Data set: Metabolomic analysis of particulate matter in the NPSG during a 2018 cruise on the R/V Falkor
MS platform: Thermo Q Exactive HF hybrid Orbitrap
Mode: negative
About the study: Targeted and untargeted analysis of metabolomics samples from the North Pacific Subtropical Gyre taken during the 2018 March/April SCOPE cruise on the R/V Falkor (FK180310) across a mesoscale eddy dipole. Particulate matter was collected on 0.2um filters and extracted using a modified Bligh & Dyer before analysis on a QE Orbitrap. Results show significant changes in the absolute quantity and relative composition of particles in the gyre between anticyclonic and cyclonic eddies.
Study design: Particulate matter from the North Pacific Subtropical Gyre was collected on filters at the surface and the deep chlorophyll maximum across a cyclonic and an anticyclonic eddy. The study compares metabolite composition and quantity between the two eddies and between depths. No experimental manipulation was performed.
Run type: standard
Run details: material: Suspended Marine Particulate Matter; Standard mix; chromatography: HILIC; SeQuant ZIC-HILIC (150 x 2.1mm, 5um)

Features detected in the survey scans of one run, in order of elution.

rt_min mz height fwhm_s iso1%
16.84 205.072 1.1e5 11 -
16.84 158.007 1.0e5 20 -
16.85 114.935 3.7e5 37 -
16.85 94.029 1.0e5 7 -
16.85 125.899 9.6e4 28 -
16.85 100.039 8.9e4 11 -
16.85 185.082 8.8e4 5 -
16.87 61.005 2.1e5 5 -
16.87 61.009 1.7e5 24 -
16.87 310.898 1.4e5 19 -
16.87 127.050 6.5e4 6 -
16.88 60.870 5.8e5 5 -
16.88 61.011 1.5e5 16 -
16.88 80.916 1.2e5 8 -
16.90 61.036 1.9e5 56 -
16.90 208.949 1.5e5 6 -
16.91 227.324 1.7e5 23 -
16.91 96.008 1.4e5 8 -
16.91 95.979 1.4e5 33 -
16.91 203.088 1.1e5 13 -
16.94 61.002 5.1e5 7 -
16.94 129.091 1.2e5 44 -
16.94 134.985 1.1e5 29 -
16.96 61.027 2.4e5 10 -
16.97 112.039 8.1e4 19 -
16.99 134.984 8.6e4 11 -
17.02 210.078 9.1e4 11 -
17.05 61.037 1.1e5 10 -
17.06 156.942 1.0e5 9 -
17.08 101.034 1.2e5 23 -
17.08 135.970 8.1e4 6 -
17.09 60.967 6.2e5 11 -
17.14 61.017 6.5e5 8 -
17.14 94.029 1.5e5 5 -
17.14 185.082 1.2e5 9 -
17.14 135.030 1.1e5 6 -
17.14 158.072 7.2e4 9 -
17.15 61.004 1.3e5 10 -
17.17 228.089 1.3e5 8 -
17.17 156.942 8.7e4 9 -
17.20 61.017 3.7e5 9 -
17.20 134.986 9.1e4 10 -
17.20 171.138 7.7e4 6 -
17.21 115.039 1.1e5 31 -
17.21 158.007 1.1e5 11 -
17.21 169.051 7.3e4 9 -
17.23 157.051 6.4e5 4 -
17.23 133.051 5.5e5 5 -
17.23 125.035 3.7e5 10 -
17.23 162.066 3.6e5 8 -
17.23 186.078 3.4e5 4 -
17.23 172.062 3.1e5 10 -
17.23 135.055 2.2e5 10 -
17.23 108.055 1.9e5 9 -
17.23 205.072 1.8e5 26 -
17.23 108.038 1.7e5 17 -
17.23 134.071 1.6e5 10 -
17.23 120.019 1.5e5 7 -
17.23 119.060 1.4e5 10 -
17.23 117.019 1.4e5 16 -
17.23 95.979 1.3e5 15 -
17.23 110.043 1.2e5 48 -
17.23 61.010 1.2e5 6 -
17.23 157.997 1.1e5 5 -
17.23 200.057 1.1e5 13 -
17.24 125.899 1.3e5 28 -
17.24 157.015 1.2e5 59 -
17.24 213.073 1.2e5 30 -
17.26 94.963 1.2e5 14 -
17.29 78.918 1.3e5 9 -
17.29 99.044 1.0e5 12 -
17.32 65.997 5.2e5 5 -
17.32 108.019 5.0e5 5 -
17.32 124.051 4.7e5 5 -
17.32 82.040 4.5e5 5 -
17.32 111.019 3.3e5 5 -
17.32 138.066 3.1e5 11 -
17.32 97.040 2.9e5 4 -
17.32 113.034 2.1e5 39 -
17.32 94.003 1.8e5 6 -
17.32 140.046 1.8e5 4 -
17.32 60.974 1.5e5 38 -
17.32 127.050 1.1e5 8 -
17.32 215.093 9.8e4 16 -
17.33 171.067 5.6e5 6 -
17.33 159.067 5.4e5 4 -
17.33 150.066 5.3e5 7 -
17.33 123.055 5.0e5 5 -
17.33 157.051 5.0e5 5 -
17.33 95.024 4.4e5 5 -
17.33 147.067 4.4e5 4 -
17.33 162.066 4.4e5 5 -
17.33 121.040 4.2e5 4 -
17.33 175.062 4.2e5 5 -
17.33 110.035 4.1e5 5 -
17.33 90.009 3.8e5 4 -
17.33 93.008 3.4e5 5 -
17.33 144.056 3.3e5 6 -
17.33 149.046 3.2e5 5 -
17.33 146.071 3.2e5 5 -
17.33 146.035 3.1e5 3 -
17.33 160.051 2.8e5 15 -
17.33 119.024 2.8e5 5 -
17.33 187.062 2.7e5 6 -
17.33 189.078 2.7e5 7 -
17.33 177.077 2.6e5 11 -
17.33 173.082 2.6e5 6 -
17.33 202.073 2.4e5 4 -
17.33 172.062 2.4e5 5 -
17.33 137.035 2.3e5 5 -
17.33 190.073 2.3e5 3 -
17.33 116.024 2.3e5 5 -
17.33 173.046 2.3e5 5 -
17.33 161.046 2.2e5 10 -
17.33 166.061 2.2e5 10 -
17.33 96.056 1.9e5 38 -
17.33 150.030 1.9e5 26 -
17.33 228.089 1.8e5 4 -
17.33 184.062 1.8e5 12 -
17.33 174.067 1.8e5 26 -
17.33 96.008 1.8e5 6 -
17.33 191.057 1.7e5 4 -
17.33 183.067 1.7e5 6 -
17.33 152.046 1.7e5 11 -
17.33 185.082 1.6e5 5 -
17.33 201.078 1.6e5 16 -
17.33 60.973 1.6e5 28 -
17.33 164.082 1.6e5 14 -
17.33 139.050 1.5e5 4 -
17.33 178.061 1.4e5 12 -
17.33 123.019 1.4e5 33 -
17.33 165.077 1.3e5 14 -
17.33 94.029 1.3e5 9 -
17.33 179.057 1.1e5 8 -
17.33 225.089 1.1e5 13 -
17.33 76.997 9.7e4 23 -
17.35 249.970 1.0e5 6 -
17.36 60.979 1.9e5 14 -
17.38 137.940 1.8e5 26 -
17.38 94.963 9.7e4 11 -
17.38 85.028 8.9e4 21 -
17.39 60.967 5.8e5 6 -
17.39 121.028 1.5e5 14 -
17.42 133.059 1.1e5 5 -
17.44 198.078 2.4e5 5 -
17.44 201.078 1.7e5 7 -
17.44 61.998 1.7e5 6 -
17.44 142.040 1.2e5 5 -
17.45 131.082 2.1e5 15 -
17.45 61.009 1.8e5 40 -
17.47 174.974 8.4e4 9 -
17.47 166.054 7.8e4 9 -
17.48 66.009 6.2e5 5 -
17.48 125.035 3.7e5 5 -
17.48 99.019 3.1e5 4 -
17.48 67.029 1.6e5 7 -
17.48 100.039 1.6e5 23 -
17.50 249.970 1.1e5 5 -
17.50 210.078 8.7e4 5 -
17.52 213.084 1.3e5 17 -
17.52 80.916 1.2e5 24 -
17.52 157.997 1.1e5 21 -
17.53 61.027 2.8e5 35 -
17.53 146.035 1.8e5 35 -
17.53 157.000 8.9e4 14 -
17.55 135.970 9.0e4 15 -
17.56 99.044 8.3e4 5 -
17.59 156.942 1.5e5 12 -
17.59 80.011 9.6e4 8 -
17.59 117.018 8.7e4 14 -
17.59 256.947 8.6e4 7 -
17.61 60.957 2.0e5 9 -
17.61 84.008 1.1e5 5 -
17.62 108.038 1.1e5 20 -
17.64 95.979 1.2e5 13 -
17.65 207.953 1.3e5 22 -
17.67 122.035 4.9e5 14 -
17.67 161.046 1.8e5 22 -
17.67 123.019 1.6e5 24 -
17.67 76.997 1.2e5 9 -
17.67 205.072 1.2e5 6 -
17.68 61.002 2.9e5 12 -
17.68 108.056 8.7e4 7 -
17.71 125.899 1.3e5 29 -
17.71 60.980 1.2e5 9 -
17.73 184.062 1.3e5 11 -
17.73 140.046 1.2e5 15 -
17.73 110.043 1.1e5 29 -
17.73 113.035 1.0e5 8 -
17.76 61.009 1.9e5 12 -
17.76 560.876 1.1e5 14 -
17.77 116.024 1.8e5 30 -
17.77 89.013 1.1e5 6 -
17.80 121.028 1.4e5 68 -
17.80 207.953 1.1e5 8 -
17.82 227.327 1.9e5 39 -
17.82 205.072 1.4e5 16 -
17.82 256.947 1.4e5 7 -
17.82 60.974 1.3e5 19 -
17.82 198.956 9.1e4 11 -
